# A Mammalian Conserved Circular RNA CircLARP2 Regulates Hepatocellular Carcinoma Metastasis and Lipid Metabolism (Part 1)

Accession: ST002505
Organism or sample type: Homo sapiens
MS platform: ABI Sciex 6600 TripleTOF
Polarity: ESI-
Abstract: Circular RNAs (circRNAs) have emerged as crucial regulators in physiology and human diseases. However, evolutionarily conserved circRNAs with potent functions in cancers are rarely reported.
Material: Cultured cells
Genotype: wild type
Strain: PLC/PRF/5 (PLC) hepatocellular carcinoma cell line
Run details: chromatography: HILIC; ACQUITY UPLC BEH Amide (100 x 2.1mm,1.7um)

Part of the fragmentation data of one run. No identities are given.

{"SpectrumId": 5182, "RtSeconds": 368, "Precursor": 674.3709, "productMz": [175.072,259.078,291.095,575.224,586.307,630.352,644.346,656.206,674.371], "RelativeIntensity": [38.4,12.8,12.8,38.4,12.8,38.4,12.8,12.8,100.0]}

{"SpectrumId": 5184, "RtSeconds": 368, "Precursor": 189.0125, "productMz": [42.001,61.992,74.024,104.035], "RelativeIntensity": [10.2,100.0,30.5,20.3]}

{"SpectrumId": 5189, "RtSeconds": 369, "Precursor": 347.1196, "productMz": [59.009,71.013,74.023,118.048,125.072,131.042,145.061,154.063,172.071,202.082,225.090,241.135,246.078,259.098,273.123], "RelativeIntensity": [33.3,33.3,33.3,33.3,33.3,66.7,66.7,66.7,100.0,33.3,33.3,66.7,33.3,33.3,33.3]}

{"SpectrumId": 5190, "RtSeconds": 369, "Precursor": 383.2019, "productMz": [41.997,114.052,119.037,136.056,145.056,154.058,174.015,255.185,297.192,299.077,321.020,321.050,321.065,341.201,341.240], "RelativeIntensity": [9.6,28.7,9.6,9.6,9.6,9.6,9.6,9.6,9.6,9.6,9.6,100.0,19.1,9.6,9.6]}

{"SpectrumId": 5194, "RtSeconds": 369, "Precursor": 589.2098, "productMz": [104.029,113.021,119.035,127.049,131.036,145.059,149.041,161.045,179.049,263.078,487.192,528.223], "RelativeIntensity": [25.0,50.0,50.0,25.0,100.0,100.0,25.0,75.0,50.0,25.0,25.0,25.0]}

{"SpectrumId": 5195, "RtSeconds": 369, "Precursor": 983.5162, "productMz": [149.052,924.033,980.403,980.447,983.503], "RelativeIntensity": [1.6,1.6,1.6,1.6,100.0]}

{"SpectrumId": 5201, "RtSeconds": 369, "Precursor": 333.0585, "productMz": [78.958,82.025,84.045,96.969,127.055,128.031,128.052,148.041,149.070,152.997,167.074,167.090,171.007,171.055,188.936,197.070,211.070,215.086], "RelativeIntensity": [99.9,3.8,3.8,7.6,3.8,34.4,3.8,19.1,3.8,15.3,3.8,11.5,100.0,3.8,3.8,3.8,7.6,3.8]}

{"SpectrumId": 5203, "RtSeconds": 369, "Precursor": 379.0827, "productMz": [71.011,89.017,104.033,113.024,115.049,118.048,143.044,156.071,161.040,169.056,179.054,201.110,201.136,204.991,230.082,287.091,290.096,317.114], "RelativeIntensity": [33.3,33.3,66.7,100.0,33.3,33.3,66.7,33.3,66.7,33.3,66.7,33.3,33.3,33.3,33.3,33.3,33.3,33.3]}

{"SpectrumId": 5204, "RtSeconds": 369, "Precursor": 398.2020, "productMz": [87.056,88.045,101.026,158.095,159.072,184.108,185.091,195.051,265.159,310.164,337.025,354.204,398.200], "RelativeIntensity": [33.3,100.0,33.3,33.3,33.3,100.0,33.3,33.3,66.7,33.3,66.7,33.3,100.0]}

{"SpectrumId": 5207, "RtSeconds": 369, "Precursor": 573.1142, "productMz": [74.010,86.031,112.007,113.024,131.033,149.046,151.984,161.052,224.104,229.138,258.091,298.150,330.121,342.144,376.134,495.133,495.145,573.116], "RelativeIntensity": [51.7,34.4,34.4,68.8,34.4,34.4,51.7,51.7,51.7,34.4,34.4,34.4,34.4,100.0,97.9,90.2,86.1,68.8]}

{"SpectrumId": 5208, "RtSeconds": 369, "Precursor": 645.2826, "productMz": [151.980,151.989,201.056,201.086,224.108,298.157,342.144,376.115,376.139,469.193,495.127,571.234,601.204,601.256,615.270,615.298,627.262,645.285], "RelativeIntensity": [3.4,3.4,3.4,3.4,6.8,3.4,6.8,3.4,6.8,3.4,6.8,3.4,6.8,17.0,10.2,6.8,6.8,100.0]}

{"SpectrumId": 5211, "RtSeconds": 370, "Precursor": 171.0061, "productMz": [78.963], "RelativeIntensity": [100.0]}

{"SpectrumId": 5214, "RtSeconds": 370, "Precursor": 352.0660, "productMz": [59.007,73.027,98.064,116.072,143.041,176.038,212.068], "RelativeIntensity": [33.3,33.3,100.0,33.3,33.3,100.0,33.3]}

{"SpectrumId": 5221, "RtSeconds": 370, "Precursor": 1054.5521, "productMz": [113.025,131.034,161.045,1051.192,1054.543], "RelativeIntensity": [1.3,0.6,0.6,0.6,100.0]}

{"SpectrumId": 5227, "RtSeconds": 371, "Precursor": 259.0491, "productMz": [42.000,74.024,104.035,108.032,118.048,122.048,130.087,137.074,140.025], "RelativeIntensity": [4.9,100.0,4.9,7.3,72.7,4.9,9.7,32.3,4.9]}

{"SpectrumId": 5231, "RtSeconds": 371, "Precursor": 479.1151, "productMz": [71.017,85.029,89.023,113.024,131.031,197.026,211.097,242.069,242.082,274.988,281.087,297.153,424.191,454.173], "RelativeIntensity": [25.0,50.0,25.0,100.0,50.0,50.0,25.0,25.0,25.0,25.0,25.0,25.0,25.0,25.0]}

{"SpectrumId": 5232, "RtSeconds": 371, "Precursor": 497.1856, "productMz": [96.012,113.036,131.037,155.039,179.043,179.086,180.065,233.094,276.092,277.087,299.077,299.087,359.127,377.124,407.150,497.180], "RelativeIntensity": [40.0,40.0,20.0,20.0,20.0,40.0,100.0,40.0,40.0,40.0,40.0,60.0,20.0,20.0,20.0,20.0]}

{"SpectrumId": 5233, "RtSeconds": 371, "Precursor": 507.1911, "productMz": [61.982,61.988,71.011,96.008,98.020,113.033,114.030,115.039,131.047,132.032,161.038,164.038,164.049,179.077,180.069,185.016,200.055,299.070], "RelativeIntensity": [9.8,9.8,9.8,9.8,19.7,100.0,9.8,9.8,19.7,9.8,9.8,19.7,9.8,9.8,19.7,19.7,9.8,19.7]}

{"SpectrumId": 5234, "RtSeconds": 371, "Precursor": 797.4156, "productMz": [113.037,131.045,299.060,444.996,621.111,678.354,767.394,779.434,794.891,794.915,797.409], "RelativeIntensity": [1.1,0.5,0.5,0.5,0.5,0.5,1.6,0.5,2.2,0.5,100.0]}

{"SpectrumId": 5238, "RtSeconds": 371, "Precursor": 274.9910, "productMz": [46.995,59.019,66.034,68.049,74.024,78.963,89.026,96.971,101.024,104.028,104.036,118.048,130.056,148.068,151.059,152.988,171.011,179.048], "RelativeIntensity": [25.0,50.0,25.0,50.0,100.0,75.0,25.0,25.0,25.0,25.0,50.0,75.0,75.0,100.0,25.0,25.0,25.0,50.0]}

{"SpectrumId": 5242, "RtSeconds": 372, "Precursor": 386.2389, "productMz": [59.016,74.027,104.038,113.021,118.048,127.049,130.056,144.116,152.990,171.007,188.064,197.020,214.152,242.085,299.123,342.256], "RelativeIntensity": [33.3,66.7,100.0,33.3,33.3,33.3,33.3,33.3,33.3,66.7,33.3,33.3,33.3,33.3,33.3,33.3]}

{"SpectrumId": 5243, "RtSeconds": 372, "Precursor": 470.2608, "productMz": [88.038,98.025,104.036,114.048,114.060,115.054,144.111,145.063,152.990,256.142,325.179,396.251,396.265,414.211,452.231,452.243], "RelativeIntensity": [33.3,33.3,33.3,33.3,66.6,100.0,33.3,100.0,33.3,33.3,33.3,100.0,33.3,33.3,33.3,33.3]}

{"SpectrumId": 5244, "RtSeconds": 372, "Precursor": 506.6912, "productMz": [87.060,113.034,115.001,131.042,132.027,185.026,210.079,223.054,242.074,258.081,281.196,299.067,339.107,418.139,445.151,464.208,470.234], "RelativeIntensity": [17.1,100.0,17.1,34.2,17.1,34.2,17.1,34.2,17.1,17.1,17.1,34.2,17.1,17.1,17.1,34.2,17.1]}

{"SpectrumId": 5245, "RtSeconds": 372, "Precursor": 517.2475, "productMz": [72.994,113.037,119.034,242.067,259.089,296.156,299.067,429.239,517.251], "RelativeIntensity": [50.0,100.0,50.0,50.0,50.0,50.0,50.0,50.0,100.0]}

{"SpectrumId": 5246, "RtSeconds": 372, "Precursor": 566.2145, "productMz": [285.056,302.083,391.013,402.130,522.201,566.211], "RelativeIntensity": [40.0,20.0,20.0,20.0,40.0,100.0]}

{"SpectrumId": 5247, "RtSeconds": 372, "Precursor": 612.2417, "productMz": [355.170,612.245], "RelativeIntensity": [100.0,100.0]}

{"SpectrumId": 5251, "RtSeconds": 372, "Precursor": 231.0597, "productMz": [74.027,78.959,104.035], "RelativeIntensity": [100.0,5.6,88.9]}

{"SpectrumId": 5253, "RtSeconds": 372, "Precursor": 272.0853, "productMz": [42.000,58.033,61.988,74.028,78.960,87.056,104.038,109.040,113.037,118.048,127.052,128.034,131.047,145.061,152.994,168.043,171.007,242.080], "RelativeIntensity": [3.1,6.2,6.2,35.1,100.0,9.2,12.3,6.2,9.2,9.2,15.4,6.2,33.4,38.6,9.2,74.6,6.2,6.2]}

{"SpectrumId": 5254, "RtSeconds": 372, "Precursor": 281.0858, "productMz": [72.007,78.956,93.046,104.036,127.052,136.050,137.032,137.043,145.064,152.990,154.059,168.042], "RelativeIntensity": [5.5,11.0,16.5,11.0,11.0,5.5,11.0,5.5,11.0,11.0,100.0,5.5]}

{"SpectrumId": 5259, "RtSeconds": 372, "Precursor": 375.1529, "productMz": [74.027,118.050,242.076], "RelativeIntensity": [32.0,100.0,6.6]}

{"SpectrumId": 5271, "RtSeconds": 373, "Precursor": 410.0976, "productMz": [78.960,134.049,152.995], "RelativeIntensity": [7.9,4.5,100.0]}

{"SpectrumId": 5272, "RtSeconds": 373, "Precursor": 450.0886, "productMz": [78.958,110.986,152.995,168.042,171.007,185.026,193.037,242.078,365.001], "RelativeIntensity": [11.2,5.6,100.0,11.2,5.6,80.7,5.6,62.2,5.6]}

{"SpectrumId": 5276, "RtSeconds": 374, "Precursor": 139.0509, "productMz": [54.033,59.017,139.054], "RelativeIntensity": [50.0,100.0,100.0]}

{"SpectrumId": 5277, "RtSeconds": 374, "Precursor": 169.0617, "productMz": [42.001,55.029,68.054,78.955], "RelativeIntensity": [50.0,50.0,100.0,50.0]}

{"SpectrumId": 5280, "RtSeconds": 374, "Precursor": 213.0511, "productMz": [41.998,56.049,62.966,78.959,87.060,131.042,138.978,145.102,152.992], "RelativeIntensity": [20.5,6.8,6.8,100.0,6.8,6.8,20.5,13.7,20.5]}

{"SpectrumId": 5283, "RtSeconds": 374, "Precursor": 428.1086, "productMz": [78.959,131.044,171.005], "RelativeIntensity": [42.2,6.2,100.0]}

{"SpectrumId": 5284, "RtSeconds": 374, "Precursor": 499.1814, "productMz": [78.958,153.002,168.042,171.003,242.080], "RelativeIntensity": [4.3,4.3,4.8,28.4,100.0]}

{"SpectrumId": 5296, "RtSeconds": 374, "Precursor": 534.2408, "productMz": [116.069,139.087,196.063,196.077,213.086,242.078,269.023,277.080,297.095,297.114,313.158,331.154,384.174,414.194,415.204,433.181,444.199,534.240], "RelativeIntensity": [52.2,8.0,8.0,8.0,8.0,8.0,8.0,8.0,12.1,12.1,20.1,12.1,16.1,81.4,8.0,12.1,8.0,100.0]}

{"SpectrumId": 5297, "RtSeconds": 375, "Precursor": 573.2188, "productMz": [59.014,242.076,243.087,316.107,414.191,534.236], "RelativeIntensity": [3.6,100.0,3.6,14.0,3.6,4.8]}

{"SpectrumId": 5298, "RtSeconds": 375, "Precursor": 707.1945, "productMz": [171.009,185.022,242.078,298.149,316.114,316.129,346.985,348.074,365.003,379.011,391.030,450.091,451.094,461.077,534.236,573.126,573.160], "RelativeIntensity": [27.5,27.5,100.0,6.9,27.5,13.7,6.9,6.9,43.7,51.2,20.6,40.1,13.7,6.9,6.9,20.6,6.9]}

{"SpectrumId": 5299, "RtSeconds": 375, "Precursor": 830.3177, "productMz": [171.003,242.078,316.112,317.117,364.998,428.096,442.129,450.086,534.249,573.119,573.214], "RelativeIntensity": [10.8,67.9,100.0,5.4,5.4,13.4,10.8,8.1,5.4,8.1,8.1]}

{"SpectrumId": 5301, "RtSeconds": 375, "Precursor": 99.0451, "productMz": [59.018], "RelativeIntensity": [100.0]}

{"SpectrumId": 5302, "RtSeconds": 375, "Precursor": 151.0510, "productMz": [59.016], "RelativeIntensity": [100.0]}

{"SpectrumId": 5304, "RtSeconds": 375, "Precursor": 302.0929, "productMz": [45.001,57.034,59.011,72.995,74.022,78.964,87.009,87.056,99.044,104.032,118.056,121.026,130.045,131.049,145.095,148.063,161.036,210.061], "RelativeIntensity": [33.3,33.3,33.3,33.3,33.3,33.3,33.3,33.3,66.7,33.3,100.0,33.3,33.3,100.0,66.7,66.7,33.3,66.7]}

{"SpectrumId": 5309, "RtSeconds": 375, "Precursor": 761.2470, "productMz": [183.038,195.031,246.267,247.044,248.026,504.134,504.153,566.284,566.304,701.948], "RelativeIntensity": [20.0,20.0,20.0,100.0,20.0,100.0,40.0,60.0,20.0,20.0]}

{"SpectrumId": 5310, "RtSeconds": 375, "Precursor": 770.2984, "productMz": [171.009,185.028,247.040,247.051,428.107,429.111,442.120,504.131,504.150,566.287,678.895,740.388], "RelativeIntensity": [100.0,100.0,75.0,50.0,100.0,25.0,50.0,25.0,75.0,25.0,25.0,25.0]}

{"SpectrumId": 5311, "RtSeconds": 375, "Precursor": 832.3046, "productMz": [78.964,171.007,171.016,185.014,185.026,197.010,242.069,317.117,318.103,428.104,429.102,442.114,444.116,685.196,685.225,687.228,770.378,770.413], "RelativeIntensity": [23.9,100.0,47.9,12.0,59.8,12.0,12.0,12.0,35.9,63.5,12.0,47.9,12.0,23.9,12.0,12.0,12.0,12.0]}

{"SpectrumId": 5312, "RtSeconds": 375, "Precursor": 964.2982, "productMz": [171.000,185.005,185.024,197.024,316.114,318.103,379.020,428.110,442.099,442.132,450.079,499.161,499.193,707.143,707.177,708.063,893.220,964.287], "RelativeIntensity": [15.1,15.1,30.1,15.1,15.1,15.1,15.1,15.1,15.1,30.1,45.2,15.1,15.1,15.1,100.0,15.1,30.1,45.2]}

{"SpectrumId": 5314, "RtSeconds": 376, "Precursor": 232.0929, "productMz": [73.038,74.018,74.028,75.026,104.035,104.046,105.036,109.040,140.086,202.082], "RelativeIntensity": [50.0,50.0,50.0,100.0,50.0,50.0,50.0,50.0,50.0,50.0]}

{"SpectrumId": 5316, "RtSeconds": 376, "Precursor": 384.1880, "productMz": [59.011,74.024,78.960,86.984,88.042,100.042,113.076,119.037,127.049,134.049,135.049,167.081,172.108,184.106,255.142,265.159,340.202,384.191], "RelativeIntensity": [36.2,48.3,36.2,12.1,24.1,36.2,24.1,24.1,24.1,100.0,67.8,24.1,60.4,73.0,36.2,24.1,24.1,48.3]}

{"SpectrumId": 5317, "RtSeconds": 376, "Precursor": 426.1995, "productMz": [88.038,98.063,114.057,125.076,134.045,152.995,168.085,169.076,170.042,170.095,172.106,184.113,234.046,242.071,272.121,340.197,382.161,384.191], "RelativeIntensity": [33.3,33.3,66.7,33.3,33.3,33.3,33.3,33.3,33.3,33.3,33.3,100.0,33.3,33.3,33.3,66.7,100.0,33.3]}

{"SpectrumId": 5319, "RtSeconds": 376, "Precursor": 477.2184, "productMz": [59.014,100.039,104.032,104.041,116.070,119.032,139.047,152.994,164.036,179.043,185.016,191.045,197.016,212.135,221.060,235.031,256.135,477.225], "RelativeIntensity": [50.0,100.0,50.0,100.0,50.0,100.0,50.0,50.0,50.0,100.0,50.0,50.0,100.0,100.0,50.0,50.0,100.0,100.0]}

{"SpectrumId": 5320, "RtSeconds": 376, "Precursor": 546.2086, "productMz": [128.037,239.064,239.081,256.123,289.101,477.219,546.206], "RelativeIntensity": [100.0,15.1,7.5,7.5,37.7,7.5,7.5]}

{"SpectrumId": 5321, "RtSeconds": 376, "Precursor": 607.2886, "productMz": [113.022,128.036,241.169,242.076,257.125,271.088,349.999,368.960,577.271,607.283], "RelativeIntensity": [20.0,40.0,20.0,20.0,20.0,20.0,20.0,20.0,40.0,100.0]}

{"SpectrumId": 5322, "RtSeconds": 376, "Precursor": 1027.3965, "productMz": [171.005,185.022,242.082,428.104,442.114,443.140,577.268,607.283,607.321,685.200,699.211,770.207,770.328,942.279,942.305,942.326,956.306,1027.382], "RelativeIntensity": [14.9,44.7,14.9,59.6,100.0,14.9,29.8,29.8,14.9,29.8,14.9,14.9,14.9,14.9,29.8,14.9,29.8,14.9]}

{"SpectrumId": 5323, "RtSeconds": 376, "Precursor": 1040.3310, "productMz": [185.024,269.016,442.102,526.067,526.112,527.115,527.131,723.139,782.936,783.082,783.219,783.282,784.171,784.207,784.250,909.152,979.945,980.248], "RelativeIntensity": [3.0,6.1,3.0,3.0,34.8,9.1,3.0,6.1,3.0,6.1,100.0,3.0,3.0,3.0,3.0,3.0,3.0,6.1]}

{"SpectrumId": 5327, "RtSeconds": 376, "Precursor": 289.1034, "productMz": [41.005,73.034,128.034], "RelativeIntensity": [3.6,3.6,100.0]}

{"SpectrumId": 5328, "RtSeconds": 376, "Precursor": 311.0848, "productMz": [74.023,78.956,78.965,84.044,126.054,128.034,129.034,131.045,154.063,160.055,170.044,171.069,175.047,193.062,205.055,207.039,217.061,235.063], "RelativeIntensity": [8.5,8.5,8.5,8.5,8.5,100.0,8.5,8.5,8.5,8.5,17.0,8.5,17.0,25.5,8.5,17.0,8.5,8.5]}

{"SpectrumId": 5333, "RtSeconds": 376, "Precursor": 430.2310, "productMz": [59.012,78.956,114.058,115.051,118.053,131.084,145.098,152.990,155.041,171.046,172.014,172.995,173.086,173.103,242.078,300.200,400.213,400.241], "RelativeIntensity": [17.8,17.8,35.6,71.2,35.6,71.2,53.4,17.8,17.8,17.8,17.8,17.8,17.8,35.6,53.4,35.6,100.0,35.6]}

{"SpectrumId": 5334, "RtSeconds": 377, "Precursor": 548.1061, "productMz": [71.015,80.911,104.032,111.022,113.027,131.032,169.990,170.051,173.099,235.031,242.080,244.159,283.027,283.039,400.210,436.075,436.087,548.108], "RelativeIntensity": [25.0,25.0,50.0,100.0,50.0,25.0,25.0,25.0,50.0,25.0,75.0,25.0,75.0,50.0,50.0,50.0,50.0,75.0]}

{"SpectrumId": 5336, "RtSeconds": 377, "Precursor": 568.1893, "productMz": [128.032,242.082,279.048,279.067,303.117,309.103,310.104,311.082,312.087,536.245,538.261,548.276,566.297], "RelativeIntensity": [20.5,41.0,10.2,10.2,10.2,20.5,10.2,100.0,10.2,10.2,10.2,10.2,51.0]}

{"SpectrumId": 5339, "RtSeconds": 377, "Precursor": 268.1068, "productMz": [78.951,81.042,93.044,96.008,108.057,110.073,113.036,153.065,190.067], "RelativeIntensity": [50.0,50.0,50.0,50.0,50.0,100.0,100.0,50.0,50.0]}

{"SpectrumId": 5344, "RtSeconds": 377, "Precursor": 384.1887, "productMz": [74.026,74.994,88.038,113.074,118.048,119.040,127.052,134.046,135.047,141.069,145.056,145.066,167.085,172.111,184.113,237.134,265.156,340.207], "RelativeIntensity": [19.3,7.7,7.7,7.7,7.7,7.7,7.7,100.0,24.8,7.7,7.7,7.7,7.7,15.5,20.9,7.7,7.7,7.7]}

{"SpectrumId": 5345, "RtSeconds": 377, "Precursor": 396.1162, "productMz": [59.011,78.956,113.034,114.055,131.047,134.048,135.052,168.047,172.109,184.107,242.078,242.089,291.013,384.177], "RelativeIntensity": [33.3,33.3,33.3,33.3,66.7,66.7,33.3,66.7,33.3,66.7,100.0,33.3,33.3,66.7]}

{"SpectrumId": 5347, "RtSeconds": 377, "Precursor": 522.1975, "productMz": [113.021,114.052,161.043,170.042,181.060,242.065,242.080,244.095,257.123,265.140,372.162,381.096,384.174,447.157,465.162,478.202,519.225,522.194], "RelativeIntensity": [10.4,20.8,10.4,10.4,10.4,10.4,20.8,10.4,10.4,20.8,10.4,10.4,10.4,10.4,10.4,10.4,10.4,100.0]}

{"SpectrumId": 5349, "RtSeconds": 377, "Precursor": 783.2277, "productMz": [110.038,134.049,171.007,210.999,211.011,269.016,270.017,304.025,328.031,346.040,436.075,460.091,467.049,526.122,527.124,571.119,572.103,572.124], "RelativeIntensity": [25.1,12.5,12.5,12.5,12.5,50.1,12.5,25.1,12.5,12.5,12.5,37.6,12.5,71.0,25.1,100.0,12.5,25.1]}

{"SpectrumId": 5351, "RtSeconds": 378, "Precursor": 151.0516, "productMz": [59.015], "RelativeIntensity": [100.0]}

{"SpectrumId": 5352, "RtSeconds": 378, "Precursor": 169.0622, "productMz": [41.996,122.939,125.095], "RelativeIntensity": [100.0,100.0,100.0]}

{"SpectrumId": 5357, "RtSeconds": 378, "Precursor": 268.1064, "productMz": [41.998,68.049,72.007,74.027,78.960,93.042,97.081,110.046,110.071,113.076,123.056,125.073,139.051,151.048,154.068,157.061,169.061,183.045], "RelativeIntensity": [5.9,5.9,11.8,100.0,5.9,5.9,11.8,11.8,17.8,11.8,11.8,84.5,75.3,11.8,11.8,42.5,11.8,17.8]}

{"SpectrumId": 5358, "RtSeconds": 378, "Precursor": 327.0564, "productMz": [59.019,61.988,71.011,78.960,88.040,118.053,128.034,139.049,145.100,152.995,168.038,205.053,207.046,224.096,242.078,266.082], "RelativeIntensity": [66.7,66.7,33.3,66.7,33.3,33.3,66.7,33.3,33.3,100.0,33.3,66.7,33.3,33.3,33.3,33.3]}

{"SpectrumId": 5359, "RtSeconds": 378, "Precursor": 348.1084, "productMz": [94.025,107.063,127.018,128.029,151.055,168.078,171.003,179.054,187.046,204.052,217.049,233.094,242.078], "RelativeIntensity": [14.8,14.8,14.8,14.8,29.6,100.0,14.8,14.8,14.8,14.8,14.8,14.8,14.8]}

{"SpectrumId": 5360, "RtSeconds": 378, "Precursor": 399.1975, "productMz": [88.036,99.006,112.040,114.052,118.051,127.053,136.050,141.016,145.103,151.052,153.065,154.064,168.074,170.090,184.073,225.092,242.111,283.181], "RelativeIntensity": [25.0,25.0,50.0,100.0,25.0,25.0,50.0,50.0,25.0,25.0,25.0,50.0,75.0,50.0,25.0,50.0,50.0,50.0]}

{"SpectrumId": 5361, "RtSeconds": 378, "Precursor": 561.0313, "productMz": [113.024,225.028,269.014,290.985,291.001,388.015,405.091,425.063,471.027,471.039,481.052,483.042,497.004,509.023,515.036,517.024,517.200,527.035], "RelativeIntensity": [20.0,20.0,100.0,20.0,40.0,20.0,20.0,20.0,40.0,80.1,20.0,20.0,20.0,40.0,40.0,20.0,20.0,20.0]}

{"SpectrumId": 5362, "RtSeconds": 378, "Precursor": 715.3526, "productMz": [160.067,225.024,269.026,331.085,418.182,450.243,450.270,458.071,471.015,471.057,494.245,497.023,561.020,561.266,561.286,671.316,715.347], "RelativeIntensity": [2.2,2.2,4.4,2.2,2.2,2.2,2.2,2.2,2.2,4.4,4.4,2.2,2.2,2.2,2.2,4.4,100.0]}
